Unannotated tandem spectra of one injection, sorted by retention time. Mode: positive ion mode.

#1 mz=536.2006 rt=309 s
mz	Height
183.1042	100
263.0616	33
184.1073	15
182.0979	6
264.0647	4
262.0554	2
265.0598	1
185.1095	1

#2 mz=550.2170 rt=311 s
mz	Height
277.0775	100
196.1119	45
195.1043	38
278.0797	12
276.0721	6
197.1154	5
279.0767	5
213.1138	3
194.0999	3
183.1067	2
159.0663	1
228.1051	1
263.1694	1
547.2924	1

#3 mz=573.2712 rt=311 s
mz	Height
197.1209	100
301.1324	23
183.1046	21
198.1222	18
211.1337	17
196.1138	14
267.1626	12
235.1357	7
281.1443	5
182.1006	5
211.1018	4
195.1050	4
226.1122	4
353.2027	4

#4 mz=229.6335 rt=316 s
mz	Height
183.1031	100
166.0771	46
182.0970	36
199.0744	29
184.1115	21
167.0825	14
180.0834	13
121.0655	13
117.0614	11
165.0727	10
156.0945	10
168.0828	9
198.0685	9
162.0896	7

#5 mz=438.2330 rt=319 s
mz	Height
139.0520	100
183.1034	56
435.2859	32
436.2896	24
140.0551	21
121.0412	15
400.3247	11
125.0990	9
335.1955	9
122.0441	9
184.1076	8
159.1180	7
418.2726	6
419.2800	6

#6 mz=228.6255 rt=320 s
mz	Height
183.1040	100
166.0773	32
184.1084	24
199.0756	24
182.0989	16
181.0872	12
167.0841	10
174.0568	10
165.0707	6
168.0792	6
200.0777	5
129.0360	4
131.0762	4
147.0432	3

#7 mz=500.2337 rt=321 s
mz	Height
211.0992	100
212.1025	14
183.1041	11
197.1202	10
210.0946	7
257.1429	6
184.0891	5
211.1319	5
227.1325	3
198.1231	2
212.1391	2
213.1097	2
498.2570	2
285.1354	2

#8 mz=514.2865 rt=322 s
mz	Height
196.1119	100
227.1295	97
514.2866	96
213.1150	88
225.1149	71
211.1350	28
183.1048	27
195.1046	24
197.1170	22
226.1217	21
212.1085	19
228.1356	18
214.1178	16
499.2573	15

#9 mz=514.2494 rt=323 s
mz	Height
225.1151	100
183.1042	30
226.1185	15
184.0880	8
224.1091	5
211.1352	4
257.1407	3
196.1115	2
227.1253	2
197.1199	2
182.0972	2
285.1352	1
185.0952	1

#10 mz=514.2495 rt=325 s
mz	Height
225.1147	100
183.1041	28
197.1197	17
226.1179	13
184.0877	8
224.1092	6
211.1354	5
257.1403	3
182.0984	3
227.1230	2
198.1223	2
212.1382	2
196.1130	1
185.0914	1

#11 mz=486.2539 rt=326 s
mz	Height
213.1150	100
214.1184	14
198.0911	10
274.1458	9
146.0616	8
212.1085	6
185.1206	3
164.0719	3
256.1359	3
199.0965	2
486.2537	2
275.1477	1
170.0964	1
83.0870	1

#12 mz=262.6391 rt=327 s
mz	Height
207.1038	100
236.1429	40
235.1348	37
221.1198	32
220.1109	20
118.0716	20
208.1075	16
234.1304	16
237.1468	9
206.0966	9
179.0869	7
163.0624	7
205.0892	7
222.1225	6

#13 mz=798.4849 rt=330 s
mz	Height
197.1200	100
409.2584	54
409.1670	20
410.2606	17
198.1237	15
486.2535	8
183.1048	8
196.1157	8
778.4178	5
411.2686	3
410.1652	3
487.2623	3
762.4640	3
779.4261	2

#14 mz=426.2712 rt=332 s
mz	Height
362.2703	100
166.0547	33
183.1027	31
363.2732	29
226.1848	24
149.0289	23
272.1883	19
159.1166	18
316.2628	16
280.1888	16
155.0844	12
407.2329	12
369.2017	11
131.0805	11

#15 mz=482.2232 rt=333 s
mz	Height
211.0996	100
212.1030	15
183.1044	14
184.0900	8
210.0938	6
197.1189	6
198.1239	4
193.0888	4
212.1385	3
182.0968	2
428.3230	2
321.2639	2
339.2742	1
215.1783	1

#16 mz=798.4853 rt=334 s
mz	Height
197.1197	100
409.2593	65
410.2620	21
183.1050	16
198.1236	16
196.1132	8
409.1655	6
486.2531	4
485.2419	3
491.3404	3
411.2660	3
473.3328	2
762.4648	2
487.2553	2

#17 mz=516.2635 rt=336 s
mz	Height
241.1099	100
199.0995	53
242.1134	14
200.1017	7
240.1041	7
198.0926	6
179.0936	2
211.1355	2
196.1123	2
197.1197	2
223.0988	1
243.1177	1

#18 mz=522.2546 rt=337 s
mz	Height
235.1362	100
236.1421	30
522.2515	12
234.1299	11
520.2376	8
220.1114	5
355.2672	4
237.1470	4
268.1334	4
396.1867	3
398.1992	3
309.2610	3
211.1362	2
145.1012	2

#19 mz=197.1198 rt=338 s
mz	Height
197.1197	100
182.0961	60
155.0849	53
181.0898	22
154.0768	15
166.0786	14
195.1054	11
168.0910	7
180.0827	7
167.0816	7
183.0984	7
156.0896	7
153.0704	6
169.0950	3

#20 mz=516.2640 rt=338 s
mz	Height
241.1101	100
199.0990	78
242.1127	23
200.1017	12
211.1346	8
240.1041	5
197.1205	5
198.0940	3
235.1371	3
243.1175	2
212.1414	2
159.0678	1

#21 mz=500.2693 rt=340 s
mz	Height
227.1306	100
212.1071	30
500.2692	19
228.1342	14
226.1233	9
274.1462	6
213.1113	4
211.1008	2
146.0618	2
197.1195	1
184.1102	1
183.1043	1

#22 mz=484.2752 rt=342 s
mz	Height
211.0998	100
183.1041	14
212.1024	10
210.0935	8
197.1204	7
184.0883	6
196.1142	2
179.0934	1
181.0894	1

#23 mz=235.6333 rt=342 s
mz	Height
183.1042	100
197.1202	33
184.1074	15
182.0971	13
198.1241	8
181.0894	5
163.0638	5
166.0783	4
196.1135	3
169.0892	3
146.0610	3
147.0458	2
162.0564	2
155.0852	2

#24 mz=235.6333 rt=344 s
mz	Height
183.1041	100
197.1201	36
182.0977	17
184.1074	15
198.1247	11
181.0883	5
166.0768	4
146.0596	3
118.0645	3
147.0471	3
167.0750	3
164.0746	2
185.1116	2
169.0918	2

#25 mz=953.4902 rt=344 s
mz	Height
197.1199	100
211.0996	28
198.1227	14
196.1134	10
470.2622	5
484.2379	4
212.1016	3
183.1051	3
506.2144	2
210.0946	2
471.2669	1

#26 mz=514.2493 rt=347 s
mz	Height
274.1460	100
241.1103	93
199.0995	65
164.0720	27
225.1153	22
148.0764	20
146.0616	18
275.1486	17
242.1134	13
200.1016	8
240.1044	7
276.1597	6
179.0940	6
183.1045	5

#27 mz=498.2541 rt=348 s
mz	Height
225.1152	100
183.1044	33
226.1187	15
184.0886	8
224.1093	5
182.0985	2
227.1218	1
185.0916	1

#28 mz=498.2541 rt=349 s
mz	Height
225.1151	100
183.1044	37
226.1185	15
184.0885	9
224.1094	6
182.0971	3
185.0913	1
227.1217	1

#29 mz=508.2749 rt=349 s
mz	Height
508.2747	100
235.1361	95
236.1428	51
234.1293	7
237.1461	7
220.1122	6
237.1156	5
268.1339	4
221.1181	2
168.0934	2
219.1046	1

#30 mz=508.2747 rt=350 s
mz	Height
235.1361	100
508.2745	99
236.1428	51
237.1454	9
234.1296	8
237.1164	7
268.1329	6
220.1131	6
168.0923	2
221.1207	2
269.1368	1
490.2710	1

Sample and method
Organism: Mus musculus
MS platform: impact
Sample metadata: material: caecum tissue; health: healthy; extract: methanol-water (1:1); method: C18 RP-UHPLC, Bruker Maxis Impact, positive ESI
Study: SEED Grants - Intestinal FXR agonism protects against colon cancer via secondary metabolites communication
